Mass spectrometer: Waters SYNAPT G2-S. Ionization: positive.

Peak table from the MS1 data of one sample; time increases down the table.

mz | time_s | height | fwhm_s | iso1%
119.049 | 214 | 5.1e2 | 12 | -
213.087 | 215 | 9.1e2 | 19 | -
189.052 | 215 | 6.2e2 | 13 | -
269.149 | 216 | 1.1e3 | 10 | -
503.116 | 216 | 8.9e2 | 22 | -
459.474 | 216 | 8.0e2 | 21 | -
268.117 | 216 | 7.2e2 | 32 | -
167.081 | 216 | 6.7e2 | 25 | -
305.159 | 216 | 5.8e2 | 17 | -
195.114 | 216 | 5.5e2 | 8 | -
199.063 | 217 | 7.7e2 | 13 | -
305.303 | 217 | 7.0e2 | 39 | -
166.105 | 217 | 6.1e2 | 20 | -
295.077 | 217 | 5.9e2 | 7 | -
292.165 | 217 | 5.2e2 | 9 | -
158.435 | 217 | 5.2e2 | 10 | -
256.153 | 217 | 5.1e2 | 28 | -
305.164 | 217 | 4.9e2 | 9 | -
137.071 | 217 | 4.7e2 | 17 | -
165.066 | 219 | 1.5e3 | 14 | -
268.299 | 219 | 8.9e2 | 47 | -
190.050 | 220 | 7.9e2 | 18 | -
197.117 | 220 | 6.3e2 | 16 | -
236.055 | 220 | 5.2e2 | 15 | -
158.438 | 220 | 4.7e2 | 7 | -
256.104 | 221 | 1.9e3 | 15 | -
285.123 | 221 | 1.2e3 | 11 | 27
112.112 | 221 | 9.5e2 | 28 | -
158.423 | 221 | 7.1e2 | 8 | -
208.169 | 221 | 6.3e2 | 58 | -
324.227 | 221 | 6.2e2 | 4 | -
302.150 | 222 | 6.9e2 | 12 | -
198.072 | 223 | 7.0e2 | 14 | -
491.118 | 223 | 5.8e2 | 8 | -
151.039 | 224 | 8.5e2 | 17 | -
322.939 | 225 | 6.1e2 | 29 | -
285.144 | 226 | 1.2e3 | 9 | -
343.150 | 226 | 7.5e2 | 7 | -
138.102 | 226 | 7.0e2 | 10 | -
149.059 | 226 | 6.9e2 | 18 | -
306.964 | 226 | 5.7e2 | 18 | -
135.080 | 228 | 2.5e3 | 7 | -
140.107 | 228 | 1.4e3 | 18 | -
267.058 | 228 | 1.3e3 | 14 | -
146.105 | 228 | 1.3e3 | 6 | -
158.081 | 228 | 1.1e3 | 12 | -
217.097 | 228 | 8.4e2 | 9 | -
455.167 | 228 | 8.2e2 | 9 | -
834.242 | 228 | 7.7e2 | 11 | -
439.191 | 228 | 5.5e2 | 8 | -
287.091 | 228 | 5.1e2 | 10 | -
341.180 | 228 | 4.9e2 | 10 | -
269.010 | 228 | 4.7e2 | 9 | -
379.136 | 229 | 1.2e3 | 10 | 22
423.161 | 229 | 9.8e2 | 10 | -
162.055 | 229 | 5.8e2 | 19 | -
158.462 | 229 | 4.6e2 | 15 | -
209.055 | 230 | 1.7e3 | 15 | -
433.112 | 230 | 1.5e3 | 9 | 21
191.045 | 230 | 1.2e3 | 12 | -
335.111 | 230 | 9.6e2 | 8 | -
319.137 | 230 | 8.4e2 | 7 | -
155.045 | 230 | 8.0e2 | 16 | -
177.164 | 231 | 1.6e3 | 9 | 18
179.046 | 231 | 6.5e2 | 15 | -
507.112 | 231 | 5.8e2 | 10 | -
125.034 | 231 | 5.6e2 | 12 | -
158.453 | 231 | 5.4e2 | 20 | -
411.198 | 232 | 8.0e2 | 8 | -
167.071 | 232 | 7.6e2 | 11 | -
103.054 | 232 | 7.0e2 | 11 | -
182.084 | 232 | 4.6e2 | 4 | -
188.034 | 233 | 1.8e3 | 12 | -
310.166 | 233 | 4.7e2 | 11 | -
160.039 | 234 | 2.1e3 | 11 | -
201.065 | 234 | 9.1e2 | 11 | -
463.993 | 234 | 5.8e2 | 10 | -
310.164 | 235 | 6.5e2 | 9 | -
132.044 | 235 | 6.4e2 | 10 | -
432.096 | 235 | 6.1e2 | 7 | -
204.086 | 235 | 5.6e2 | 8 | -
157.076 | 236 | 2.2e3 | 8 | -
299.055 | 236 | 2.1e3 | 10 | 22
245.092 | 236 | 1.9e3 | 7 | -
178.050 | 236 | 1.1e3 | 12 | -
177.055 | 236 | 6.0e2 | 35 | -
144.355 | 236 | 5.0e2 | 14 | -
130.065 | 237 | 2.1e3 | 9 | 8
203.081 | 237 | 1.8e3 | 10 | -
503.116 | 237 | 1.7e3 | 8 | 26
263.103 | 237 | 1.7e3 | 10 | 14
158.060 | 237 | 9.1e2 | 8 | -
188.071 | 238 | 2.2e3 | 11 | 14
175.086 | 238 | 1.3e3 | 9 | -
221.092 | 238 | 1.2e3 | 9 | -
323.194 | 238 | 1.1e3 | 8 | -
144.386 | 238 | 7.5e2 | 15 | -
206.118 | 238 | 5.9e2 | 11 | -
144.295 | 238 | 5.2e2 | 15 | -
445.075 | 238 | 4.7e2 | 9 | -
382.149 | 239 | 1.6e3 | 9 | 22
144.327 | 239 | 5.0e2 | 14 | -
186.076 | 239 | 5.0e2 | 31 | -
144.345 | 239 | 4.8e2 | 19 | -
102.055 | 240 | 1.6e3 | 24 | -
146.060 | 240 | 1.2e3 | 17 | -
144.065 | 240 | 8.7e2 | 21 | -
144.374 | 240 | 8.7e2 | 8 | -
242.069 | 240 | 8.4e2 | 12 | -
144.360 | 240 | 7.9e2 | 15 | -
156.042 | 240 | 7.7e2 | 9 | -
179.118 | 240 | 7.7e2 | 23 | -
309.178 | 241 | 2.2e3 | 10 | 18
242.071 | 241 | 1.1e3 | 12 | -
244.079 | 241 | 6.6e2 | 20 | -
126.055 | 241 | 6.0e2 | 21 | -
297.144 | 241 | 5.8e2 | 8 | -
144.428 | 241 | 5.5e2 | 19 | -
267.137 | 242 | 1.4e3 | 10 | 17
283.164 | 242 | 1.2e3 | 11 | -
332.134 | 242 | 7.5e2 | 12 | 36
144.406 | 242 | 6.5e2 | 11 | -
144.132 | 242 | 5.6e2 | 14 | -
215.048 | 242 | 5.3e2 | 8 | -
259.096 | 244 | 9.3e2 | 8 | -
167.087 | 244 | 8.0e2 | 24 | -
128.071 | 244 | 8.0e2 | 19 | -
107.049 | 244 | 7.8e2 | 13 | -
144.381 | 244 | 7.2e2 | 19 | -
199.076 | 244 | 7.1e2 | 8 | -
144.395 | 244 | 6.0e2 | 19 | -
144.363 | 244 | 5.0e2 | 16 | -
261.181 | 245 | 2.5e3 | 10 | 14
134.060 | 245 | 1.2e3 | 11 | -
238.093 | 245 | 1.1e3 | 8 | -
154.086 | 245 | 9.1e2 | 11 | -
189.127 | 245 | 6.5e2 | 18 | -
144.183 | 245 | 5.7e2 | 12 | -
215.140 | 245 | 5.5e2 | 14 | -
237.055 | 245 | 5.1e2 | 7 | -
184.108 | 245 | 4.7e2 | 11 | -
152.057 | 246 | 2.1e3 | 14 | -
452.155 | 246 | 1.1e3 | 16 | 30
144.368 | 246 | 9.2e2 | 16 | -
275.091 | 246 | 8.7e2 | 10 | -
136.039 | 246 | 8.2e2 | 10 | -
256.048 | 246 | 7.1e2 | 15 | -
220.083 | 246 | 6.6e2 | 15 | -
144.400 | 246 | 5.1e2 | 17 | -
144.438 | 247 | 8.0e2 | 5 | -
132.065 | 247 | 7.7e2 | 13 | -
144.415 | 247 | 6.3e2 | 19 | -
416.264 | 247 | 6.0e2 | 5 | -
133.104 | 247 | 5.6e2 | 5 | -
207.138 | 247 | 5.0e2 | 10 | -
380.133 | 248 | 8.5e2 | 7 | 28
209.116 | 248 | 7.6e2 | 5 | -
210.113 | 248 | 6.9e2 | 10 | -
158.060 | 248 | 5.0e2 | 11 | -
136.076 | 248 | 4.8e2 | 11 | -
209.154 | 248 | 4.6e2 | 21 | -
241.086 | 249 | 1.8e3 | 9 | 12
144.333 | 249 | 8.7e2 | 8 | -
242.012 | 249 | 8.4e2 | 8 | -
156.102 | 249 | 8.3e2 | 5 | -
417.117 | 249 | 7.9e2 | 10 | -
527.049 | 249 | 7.2e2 | 5 | -
242.099 | 249 | 6.6e2 | 7 | -
144.045 | 249 | 6.4e2 | 15 | -
130.086 | 249 | 6.1e2 | 11 | -
165.055 | 250 | 1.7e3 | 10 | -
378.084 | 250 | 1.3e3 | 10 | -
210.043 | 250 | 1.1e3 | 11 | -
156.033 | 250 | 1.1e3 | 10 | -
172.097 | 250 | 9.9e2 | 15 | -
129.054 | 250 | 9.7e2 | 10 | -
192.032 | 250 | 9.5e2 | 9 | -
137.060 | 250 | 8.7e2 | 12 | -
254.150 | 250 | 7.9e2 | 9 | -
202.053 | 250 | 7.8e2 | 12 | -
231.134 | 250 | 7.2e2 | 10 | -
130.050 | 250 | 6.7e2 | 11 | -
168.087 | 250 | 6.4e2 | 10 | -
285.103 | 250 | 6.1e2 | 5 | -
175.148 | 250 | 5.8e2 | 10 | -
149.096 | 250 | 5.7e2 | 19 | -
171.114 | 250 | 5.3e2 | 11 | -
179.070 | 250 | 5.2e2 | 12 | -
194.067 | 250 | 4.7e2 | 12 | -
243.134 | 251 | 8.6e2 | 10 | -
462.266 | 251 | 7.4e2 | 8 | -
189.124 | 251 | 7.2e2 | 9 | -
178.086 | 251 | 6.1e2 | 11 | -
213.123 | 251 | 5.8e2 | 9 | -
116.034 | 251 | 5.4e2 | 8 | -
280.135 | 251 | 5.2e2 | 11 | -
168.065 | 251 | 5.2e2 | 7 | -
122.060 | 251 | 4.7e2 | 11 | -
124.076 | 252 | 4.7e2 | 13 | -
225.160 | 253 | 1.4e3 | 5 | -
153.139 | 253 | 7.5e2 | 11 | -
175.109 | 253 | 6.8e2 | 10 | -
133.101 | 253 | 6.3e2 | 11 | -
350.124 | 253 | 6.2e2 | 10 | -
203.110 | 253 | 5.8e2 | 11 | -
259.094 | 253 | 5.0e2 | 10 | -
255.134 | 253 | 4.6e2 | 10 | -
135.117 | 253 | 4.6e2 | 12 | -
184.097 | 254 | 2.4e3 | 10 | -
171.077 | 254 | 2.4e3 | 10 | -
112.076 | 254 | 2.2e3 | 10 | -
217.118 | 254 | 1.0e3 | 10 | -
196.083 | 254 | 9.8e2 | 10 | -
228.097 | 254 | 9.7e2 | 9 | -
183.043 | 254 | 9.7e2 | 10 | -
269.150 | 254 | 9.6e2 | 9 | -
307.122 | 254 | 8.2e2 | 4 | -
447.091 | 254 | 7.8e2 | 12 | -
125.071 | 254 | 7.6e2 | 11 | -
157.098 | 254 | 7.5e2 | 9 | -
132.138 | 254 | 7.5e2 | 5 | -
222.098 | 254 | 6.5e2 | 14 | -
123.044 | 254 | 5.8e2 | 23 | -
199.107 | 254 | 5.7e2 | 11 | -
195.138 | 254 | 5.7e2 | 10 | -
245.150 | 254 | 5.5e2 | 18 | -
261.145 | 254 | 5.4e2 | 8 | -
289.139 | 254 | 5.2e2 | 12 | -
656.089 | 254 | 5.1e2 | 8 | -
181.086 | 254 | 4.6e2 | 19 | -
240.109 | 255 | 2.3e3 | 27 | 23
271.060 | 255 | 1.5e3 | 17 | -
138.022 | 255 | 1.0e3 | 10 | -
133.032 | 255 | 6.9e2 | 9 | -
154.050 | 255 | 6.7e2 | 13 | -
188.091 | 255 | 6.3e2 | 13 | -
501.189 | 255 | 6.3e2 | 9 | -
781.105 | 255 | 6.2e2 | 5 | -
224.113 | 255 | 5.8e2 | 13 | -
166.051 | 255 | 5.1e2 | 8 | -
281.048 | 256 | 6.9e2 | 7 | -
206.102 | 257 | 1.6e3 | 14 | -
240.159 | 257 | 1.3e3 | 10 | -
181.133 | 257 | 9.1e2 | 13 | -
759.605 | 257 | 7.3e2 | 7 | 46
531.077 | 257 | 6.9e2 | 7 | -
275.072 | 257 | 5.9e2 | 4 | -
310.128 | 257 | 5.9e2 | 9 | -
828.608 | 257 | 5.8e2 | 5 | -
563.571 | 257 | 4.7e2 | 7 | 54
814.101 | 258 | 2.4e3 | 6 | 158
689.087 | 258 | 2.2e3 | 6 | -
690.086 | 258 | 1.6e3 | 6 | 46
116.107 | 258 | 1.3e3 | 4 | -
844.128 | 258 | 1.2e3 | 6 | 31
626.579 | 258 | 6.7e2 | 5 | -
627.576 | 258 | 6.4e2 | 6 | -
558.123 | 258 | 5.6e2 | 5 | -
164.070 | 258 | 5.4e2 | 16 | -
822.118 | 258 | 5.0e2 | 4 | -
447.094 | 258 | 4.7e2 | 12 | -
183.113 | 260 | 2.6e3 | 4 | -
187.075 | 260 | 2.1e3 | 7 | -
437.104 | 260 | 2.1e3 | 6 | 13
562.117 | 260 | 1.2e3 | 7 | -
223.144 | 260 | 1.1e3 | 6 | -
812.146 | 260 | 1.0e3 | 7 | -
165.102 | 260 | 1.0e3 | 5 | -
312.089 | 260 | 7.4e2 | 8 | -
774.076 | 260 | 7.4e2 | 10 | -
687.133 | 260 | 7.1e2 | 6 | -
398.033 | 260 | 6.9e2 | 14 | -
523.045 | 260 | 5.9e2 | 13 | -
433.111 | 260 | 5.1e2 | 11 | 29
273.018 | 260 | 4.9e2 | 13 | -
781.621 | 260 | 4.8e2 | 6 | -
179.005 | 261 | 2.4e3 | 6 | -
758.212 | 261 | 5.3e2 | 7 | -
148.004 | 261 | 4.6e2 | 17 | -
100.076 | 262 | 2.2e3 | 4 | -
332.134 | 263 | 1.3e3 | 16 | 21
170.063 | 263 | 8.7e2 | 4 | -
225.123 | 263 | 6.1e2 | 5 | -
421.110 | 263 | 5.0e2 | 3 | -
255.065 | 264 | 2.3e3 | 7 | -
209.128 | 264 | 1.6e3 | 16 | 18
273.075 | 264 | 5.2e2 | 13 | -
133.076 | 265 | 1.8e3 | 16 | -
152.070 | 265 | 1.0e3 | 4 | -
120.102 | 265 | 9.6e2 | 3 | -
119.060 | 265 | 6.0e2 | 6 | -
102.091 | 265 | 5.0e2 | 3 | -
274.118 | 266 | 1.8e3 | 4 | 26
514.533 | 266 | 1.5e3 | 22 | -
218.139 | 266 | 9.6e2 | 6 | -
239.138 | 266 | 8.7e2 | 4 | -
459.474 | 266 | 6.0e2 | 22 | -
414.006 | 266 | 4.7e2 | 17 | -
305.304 | 267 | 7.5e2 | 6 | 19
168.150 | 268 | 1.1e3 | 6 | -
346.222 | 269 | 2.1e3 | 5 | 17
114.091 | 269 | 2.0e3 | 4 | -
240.268 | 269 | 9.1e2 | 19 | -
758.220 | 269 | 8.4e2 | 12 | 74
684.201 | 270 | 1.3e3 | 11 | 45
228.171 | 270 | 7.7e2 | 4 | -
515.536 | 270 | 7.0e2 | 21 | -
121.039 | 270 | 4.7e2 | 4 | -
326.087 | 271 | 1.3e3 | 12 | -
340.102 | 271 | 1.1e3 | 21 | -
148.097 | 271 | 9.4e2 | 13 | -
305.186 | 271 | 7.2e2 | 8 | -
161.100 | 271 | 5.8e2 | 9 | -
210.112 | 271 | 5.7e2 | 5 | -
435.128 | 271 | 5.7e2 | 9 | -
183.113 | 271 | 5.4e2 | 11 | -
268.165 | 271 | 5.2e2 | 5 | -
283.124 | 271 | 4.7e2 | 6 | -
477.102 | 271 | 4.6e2 | 33 | -
260.149 | 272 | 2.4e3 | 7 | -
458.471 | 272 | 1.7e3 | 21 | -
206.118 | 272 | 8.0e2 | 6 | -
164.071 | 272 | 7.7e2 | 18 | -
241.154 | 272 | 5.5e2 | 7 | -
187.123 | 272 | 5.1e2 | 21 | -
215.118 | 272 | 4.9e2 | 16 | -
832.239 | 273 | 5.2e2 | 11 | -
100.076 | 273 | 5.1e2 | 8 | -
150.056 | 275 | 1.6e3 | 15 | -
305.302 | 275 | 7.6e2 | 17 | -
174.112 | 276 | 1.7e3 | 10 | -
160.037 | 276 | 1.5e3 | 6 | -
319.201 | 276 | 9.8e2 | 7 | 15
116.047 | 276 | 9.1e2 | 9 | -
133.032 | 276 | 8.3e2 | 11 | -
303.071 | 276 | 7.8e2 | 7 | -
268.300 | 276 | 7.3e2 | 18 | -
355.263 | 276 | 7.2e2 | 9 | -
239.139 | 276 | 7.1e2 | 7 | -
120.044 | 276 | 6.9e2 | 14 | -
237.159 | 276 | 5.5e2 | 5 | -
124.112 | 276 | 5.1e2 | 5 | -
275.102 | 276 | 5.1e2 | 9 | -
262.165 | 276 | 4.9e2 | 9 | -
220.118 | 276 | 4.8e2 | 8 | -
486.503 | 277 | 1.0e3 | 21 | -
284.331 | 277 | 8.5e2 | 21 | -
204.123 | 277 | 8.3e2 | 5 | -
227.139 | 277 | 5.7e2 | 5 | -
226.155 | 278 | 2.4e3 | 3 | -
209.128 | 278 | 1.6e3 | 4 | -
341.026 | 278 | 1.3e3 | 8 | -
134.019 | 278 | 6.9e2 | 3 | -
779.150 | 278 | 5.1e2 | 6 | -
198.053 | 279 | 2.6e3 | 8 | -
366.902 | 279 | 1.6e3 | 4 | -
388.940 | 279 | 8.8e2 | 3 | -
462.881 | 279 | 6.6e2 | 4 | -
758.802 | 279 | 6.4e2 | 11 | -
212.068 | 279 | 5.4e2 | 9 | -
401.997 | 279 | 4.9e2 | 5 | -
203.932 | 280 | 2.5e3 | 12 | -
756.811 | 280 | 1.5e3 | 6 | -
560.858 | 280 | 8.2e2 | 5 | -
392.906 | 280 | 7.5e2 | 9 | -
780.848 | 280 | 6.9e2 | 4 | -
519.897 | 280 | 5.3e2 | 5 | -
617.877 | 281 | 2.0e3 | 5 | 11
301.909 | 281 | 1.8e3 | 11 | -
421.924 | 281 | 1.4e3 | 6 | -
296.029 | 281 | 1.3e3 | 7 | -
323.947 | 281 | 1.2e3 | 6 | -
414.898 | 281 | 6.0e2 | 8 | -
813.830 | 281 | 5.8e2 | 5 | -
770.886 | 281 | 5.7e2 | 13 | -
404.999 | 281 | 5.7e2 | 8 | -
806.802 | 281 | 5.2e2 | 9 | -
715.854 | 282 | 2.6e3 | 6 | 18
512.873 | 282 | 9.8e2 | 13 | 15
316.920 | 282 | 9.3e2 | 8 | -
764.738 | 282 | 8.0e2 | 14 | -
766.740 | 282 | 5.8e2 | 13 | -
604.775 | 282 | 5.6e2 | 13 | -
268.114 | 282 | 5.0e2 | 6 | -
789.794 | 283 | 2.0e3 | 20 | 24
610.850 | 283 | 1.2e3 | 7 | -
666.759 | 283 | 8.8e2 | 14 | -
708.826 | 283 | 7.0e2 | 4 | -
178.873 | 283 | 5.7e2 | 11 | -
568.783 | 283 | 5.6e2 | 13 | -
451.113 | 283 | 4.7e2 | 7 | -
597.837 | 284 | 7.5e2 | 20 | -
612.808 | 284 | 5.6e2 | 5 | -
499.864 | 284 | 5.6e2 | 8 | -
612.847 | 284 | 5.5e2 | 8 | -
470.806 | 284 | 5.1e2 | 11 | -
602.780 | 284 | 4.9e2 | 18 | -
137.944 | 285 | 2.4e3 | 17 | -
288.015 | 285 | 6.8e2 | 13 | -
766.734 | 285 | 5.1e2 | 19 | -
